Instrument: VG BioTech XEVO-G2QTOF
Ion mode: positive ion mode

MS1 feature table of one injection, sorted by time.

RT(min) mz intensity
8.58 148.059 1.7e2
8.58 213.182 1.6e2
8.58 147.931 1.4e2
8.59 163.031 2.5e2
8.59 381.077 1.8e2
8.59 295.229 1.5e2
8.59 91.007 1.4e2
8.60 158.957 1.9e2
8.61 297.239 2.6e2
8.61 279.225 1.8e2
8.61 140.995 1.4e2
8.62 186.977 1.6e2
8.62 279.239 1.4e2
8.62 190.959 1.2e2
8.62 130.048 1.7e2
8.62 141.982 1.5e2
8.62 128.106 1.2e2
8.63 184.983 4.2e2
8.63 223.988 1.4e2
8.63 139.987 4.5e2
8.63 227.195 1.3e2
8.64 158.002 2.9e2
8.64 184.990 2.6e2
8.64 147.930 2.3e2
8.64 91.502 2.3e2
8.65 156.991 1.8e2
8.65 355.103 2.0e2
8.65 335.251 1.3e2
8.65 251.131 1.3e2
8.65 213.190 1.2e2
8.66 186.983 1.6e2
8.66 169.975 1.4e2
8.66 165.983 1.7e2
8.67 190.956 2.0e2
8.69 163.038 4.5e2
8.69 112.519 3.4e2
8.69 113.016 2.6e2
8.69 110.019 2.1e2
8.69 160.096 1.4e2
8.69 295.228 1.3e2
8.69 223.984 1.2e2
8.69 131.532 1.9e2
8.70 158.002 3.8e2
8.70 156.993 1.6e2
8.71 149.931 2.7e2
8.71 94.044 1.7e2
8.71 519.337 1.6e2
8.71 199.171 1.3e2
8.71 335.199 1.2e2
8.71 281.242 1.8e2
8.71 153.133 1.6e2
8.71 148.061 1.4e2
8.71 195.995 1.4e2
8.71 140.992 1.2e2
8.71 149.927 1.6e2
8.71 297.249 1.5e2
8.71 130.009 1.5e2
8.71 223.992 1.3e2
8.72 449.104 2.5e2
8.72 518.334 2.0e2
8.72 355.105 1.4e2
8.72 649.225 1.4e2
8.72 102.032 1.1e2
8.72 128.103 1.1e2
8.72 110.023 1.4e2
8.73 158.963 2.1e2
8.73 335.255 1.2e2
8.73 141.982 1.5e2
8.74 279.226 2.2e2
8.74 113.018 1.8e2
8.74 128.107 1.8e2
8.74 140.996 1.6e2
8.74 91.500 1.4e2
8.75 251.138 2.0e2
8.75 188.957 1.7e2
8.75 279.237 2.5e2
8.75 131.532 1.5e2
8.75 151.033 1.1e2
8.75 130.005 1.5e2
8.75 101.072 1.1e2
8.76 281.244 1.9e2
8.76 130.048 1.5e2
8.76 112.520 1.3e2
8.76 163.035 3.5e2
8.76 156.990 2.0e2
8.77 190.954 1.4e2
8.77 297.241 3.3e2
8.77 91.503 2.2e2
8.77 142.118 1.9e2
8.77 113.016 1.4e2
8.78 335.201 1.6e2
8.78 190.962 1.4e2
8.78 148.060 1.5e2
8.79 153.125 1.8e2
8.79 141.981 2.4e2
8.79 355.100 1.7e2
8.79 114.017 1.1e2
8.79 142.126 1.3e2
8.80 223.987 1.6e2
8.80 451.156 1.2e2
8.81 130.007 1.1e2
8.81 158.963 1.8e2
8.81 140.993 1.4e2
8.81 113.099 1.1e2
8.81 112.518 2.4e2
8.81 188.960 1.3e2
8.82 113.015 2.3e2
8.82 139.987 3.6e2
8.82 142.121 3.6e2
8.82 147.930 1.9e2
8.83 297.238 2.4e2
8.83 131.532 1.6e2
8.83 279.229 3.0e2
8.83 648.211 2.2e2
8.84 158.960 2.0e2
8.84 149.930 1.8e2
8.84 449.103 2.2e2
8.84 130.049 2.1e2
8.84 225.167 1.1e2
8.87 182.962 2.4e2
8.87 355.101 2.3e2
8.87 113.017 1.5e2
8.87 186.981 2.3e2
8.87 158.964 2.0e2
8.87 130.045 1.5e2
8.87 140.993 1.4e2
8.88 158.003 2.5e2
8.88 140.997 1.4e2
8.89 156.990 1.5e2
8.89 130.007 1.6e2
8.89 353.206 1.5e2
8.89 94.047 1.2e2
8.90 113.016 3.0e2
8.90 281.245 1.8e2
8.90 226.175 1.6e2
8.91 186.979 2.1e2
8.91 156.985 1.3e2
8.91 225.169 1.2e2
8.91 85.076 1.1e2
8.92 140.998 1.5e2
8.92 131.535 1.2e2
8.92 279.232 2.5e2
8.92 188.959 1.6e2
8.92 223.988 1.6e2
8.92 147.927 1.1e2
8.93 240.158 1.4e2
8.93 158.984 1.3e2
8.93 277.214 2.9e2
8.93 648.234 1.4e2
8.93 147.932 2.3e2
8.93 158.963 2.0e2
8.93 213.186 1.2e2
8.93 94.043 1.2e2
8.94 279.228 3.3e2
8.94 186.986 2.0e2
8.94 128.107 1.2e2
8.94 140.994 2.4e2
8.94 148.059 2.1e2
8.94 113.020 1.9e2
8.94 227.201 1.4e2
8.95 111.521 4.7e2
8.95 141.985 1.9e2
8.95 165.981 1.5e2
8.95 112.517 2.1e2
8.95 188.959 2.1e2
8.97 297.241 3.7e2
8.97 648.213 1.6e2
8.97 281.251 1.6e2
8.98 277.215 1.8e2
8.98 251.141 1.8e2
8.99 655.241 2.0e2
8.99 151.036 1.2e2
8.99 130.007 1.1e2
8.99 131.533 1.4e2
8.99 99.080 1.1e2
8.99 130.052 1.4e2
9.00 171.145 1.3e2
9.00 91.506 1.7e2
9.01 141.983 2.2e2
9.01 337.280 1.7e2
9.01 279.235 1.9e2
9.01 456.685 3.9e2
9.01 190.957 1.5e2
9.04 94.045 2.3e2
9.04 147.932 1.8e2
9.04 106.085 1.1e2
9.04 456.675 3.0e2
9.04 90.507 2.6e2
9.04 113.013 1.4e2
9.04 195.994 1.2e2
9.05 223.989 3.0e2
9.05 186.981 2.9e2
9.05 131.532 2.2e2
9.05 297.242 1.8e2
9.05 279.225 1.4e2
9.06 190.963 1.1e2
9.06 457.177 1.4e2
9.07 151.036 1.6e2
9.07 284.334 2.7e2
9.07 279.231 2.3e2
